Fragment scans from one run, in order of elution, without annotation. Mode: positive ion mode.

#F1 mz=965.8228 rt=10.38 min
59.0612;3 864.7892;3 880.7300;13
880.7809;3 905.7612;4 907.7706;3
965.8285;100

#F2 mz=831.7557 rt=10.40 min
263.2404;6 547.4559;5 549.4866;27
551.5020;58 575.5027;100 577.5181;34
603.5303;5 690.6472;11 813.7240;8

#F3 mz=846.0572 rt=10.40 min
184.0729;100 185.0765;16 547.4631;43
548.4702;14 549.4887;21 550.4734;10
551.5038;10 573.4802;28 573.4990;23
574.4750;14 574.4988;24 575.4896;27
575.5109;58 578.5172;7 600.4961;15
660.5981;15 828.7143;4

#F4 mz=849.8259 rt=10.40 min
549.4876;27 550.4902;44 551.5023;36
552.5056;58 575.5023;70 576.5054;100
577.5178;24 578.5207;44 603.5334;4
604.5386;10 832.7458;7

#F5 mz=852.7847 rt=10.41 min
550.4908;3 551.4838;2 551.5068;2
552.5042;9 553.5067;7 554.5049;5
555.5132;4 575.5065;2 576.5045;7
577.5086;15 578.5112;22 579.5156;15
580.5267;5 581.5359;3 852.7792;100

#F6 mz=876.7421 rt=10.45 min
574.4901;5 575.5008;39 576.5045;87
577.5092;100 578.5193;75 579.5230;74
601.5171;30 602.5201;83 603.5239;95
604.5355;16 605.5389;19 841.7530;6
859.7645;34 873.9896;5

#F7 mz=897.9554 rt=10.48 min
551.5015;16 552.5040;18 575.5029;16
576.5056;32 577.5174;12 597.4844;13
598.4904;24 599.5024;80 600.5031;100
601.5170;52 602.5146;28 623.5030;10
624.5045;26 625.5223;7 626.5180;6
862.7516;7 880.7451;77 881.7518;14

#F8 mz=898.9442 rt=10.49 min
551.5011;9 577.5168;28 599.5016;79
601.5172;100 603.5308;15 625.5157;15
863.7487;5 881.7567;46

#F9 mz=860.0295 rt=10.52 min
184.0733;7 561.5263;6 562.5280;10
575.4969;6 577.5162;100 588.5427;5
602.5202;8 603.5282;74 841.7592;8
842.7594;4

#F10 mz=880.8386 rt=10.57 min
577.5152;7 578.5193;37 579.5230;81
580.5268;100 581.5293;59 604.5351;16
605.5394;43 606.5432;65 607.5451;43
863.7809;7

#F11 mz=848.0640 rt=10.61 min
547.4582;18 548.4802;25 549.4836;50
550.4891;50 551.4954;27 573.4913;11
574.4866;56 575.5043;100 576.4935;20
576.5173;39 577.5169;18 577.5513;11
602.5207;25 603.5095;8 760.5986;5
830.7015;7 830.7505;14

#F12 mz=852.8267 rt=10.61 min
551.4998;17 552.5056;42 553.5084;43
577.5169;26 578.5210;89 579.5237;100

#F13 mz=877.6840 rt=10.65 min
265.2524;5 575.5022;30 576.5055;44
577.5158;86 578.5193;100 579.5325;21
580.5346;34 603.5319;70 604.5357;91
605.5500;6 606.5503;13 860.7776;16
874.9996;5

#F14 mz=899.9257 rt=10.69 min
577.5173;4 578.5203;7 599.5013;38
600.5031;77 601.5175;55 602.5197;100
603.5351;9 604.5359;11 626.5203;5
864.7512;5 882.7586;60

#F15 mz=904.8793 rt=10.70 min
265.2514;5 577.5124;6 578.5206;4
601.5179;25 602.5204;57 603.5272;78
604.5349;100 605.5391;97 606.5518;51
607.5532;49 630.5524;6 631.5576;9
869.7865;6 887.7958;40 901.9361;7

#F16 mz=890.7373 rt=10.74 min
265.2514;6 575.5023;18 577.5164;44
589.5166;46 591.5313;100 593.5432;27
603.5313;79 605.5466;36 617.5476;48
619.5650;7 873.7896;17 887.9724;6

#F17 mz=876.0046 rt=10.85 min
575.5031;53 576.5070;100 577.5200;47
578.5228;66 601.5189;38 602.5225;82
603.5317;21 604.5381;23 858.7610;18

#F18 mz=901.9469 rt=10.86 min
600.5057;5 601.5186;57 602.5222;100
603.5344;39 604.5371;56 884.7782;24

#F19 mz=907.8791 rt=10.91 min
578.5180;5 579.5228;5 603.5333;12
604.5372;42 605.5414;83 606.5480;100
607.5555;95 608.5594;81 609.5704;9
610.5729;7 625.5140;5 633.5725;6
634.5765;7 890.8141;9 904.9362;5

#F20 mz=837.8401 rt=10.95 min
537.5231;25 538.5262;53 552.5071;7
563.5388;48 564.5411;100 566.5553;7
577.5170;7 578.5182;16 820.7803;22

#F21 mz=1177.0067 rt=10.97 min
549.4917;2 551.5117;1 575.5047;4
577.5123;5 597.4814;2 599.4890;2
599.5237;2 601.5266;3 603.5452;2
623.5018;2 831.7497;2 855.7408;7
877.7225;10 879.7473;11 881.7444;2
898.7648;1 898.8005;2 903.7454;6
905.7684;3 1159.9667;4 1160.0173;3
1177.0092;100

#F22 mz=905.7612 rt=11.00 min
577.5184;5 578.5203;9 603.5336;49
604.5369;77 605.5477;74 606.5513;100
607.5641;5 608.5632;7 631.5649;5
632.5687;11 888.8080;10

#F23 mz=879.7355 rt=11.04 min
577.5198;53 578.5233;97 579.5305;57
580.5370;81 597.4859;4 604.5385;8
605.5485;56 606.5538;100

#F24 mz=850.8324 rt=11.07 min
549.4863;5 551.5029;51 576.5040;7
577.5175;100 579.5266;6

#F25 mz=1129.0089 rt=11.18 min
549.4875;2 573.4857;6 575.5027;19
577.5170;10 599.5033;4 601.5178;6
603.5345;4 829.7269;11 831.7415;8
855.7432;35 857.7589;4 1111.9760;7
1129.0110;100

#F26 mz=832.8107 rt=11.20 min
533.5294;7 535.5444;63 559.5431;52
561.5577;7 815.7791;3 832.8108;100

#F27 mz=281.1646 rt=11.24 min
149.0222;58 150.0259;69 151.0275;100
206.0879;9 207.0898;19 281.1631;24

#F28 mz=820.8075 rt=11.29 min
521.4545;32 521.5291;11 523.4676;28
547.4708;82 547.5419;24 549.4864;100
549.5580;14 575.5044;55 577.5145;8
603.5327;5 803.7047;7

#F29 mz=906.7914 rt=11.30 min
577.5187;5 603.5301;8 604.5342;26
605.5473;100 606.5538;40 607.5602;66
624.5048;4 633.5803;7 889.8150;4

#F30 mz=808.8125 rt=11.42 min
535.5411;100 563.5811;5 808.8085;72

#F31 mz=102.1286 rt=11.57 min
57.0730;3 58.0677;11 60.0471;63
60.0834;33 74.0978;6 102.1278;100

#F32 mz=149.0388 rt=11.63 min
65.0404;90 93.0339;49 121.0281;100

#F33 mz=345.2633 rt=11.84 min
98.9838;7 104.9931;10 133.0988;7
155.0334;9 181.0174;9 185.1159;8
215.0233;7 227.0006;8 229.1001;13
262.9803;40 277.2118;14 285.1649;100
295.2253;13 303.1900;8 304.1470;11
309.2401;22 327.2453;7 327.2603;10
328.0031;10 328.0796;57 328.2092;15
345.2628;27

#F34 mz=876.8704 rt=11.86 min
575.5023;12 576.5051;11 577.5167;100
578.5202;7 579.5275;11 602.5197;8
603.5327;77 605.5430;6 859.7702;8

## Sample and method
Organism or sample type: Mus musculus
Sample: material: sciatic nerve; time: 24 weeks of age; treatment: high-fat diet; strain: C57BL/6
Study: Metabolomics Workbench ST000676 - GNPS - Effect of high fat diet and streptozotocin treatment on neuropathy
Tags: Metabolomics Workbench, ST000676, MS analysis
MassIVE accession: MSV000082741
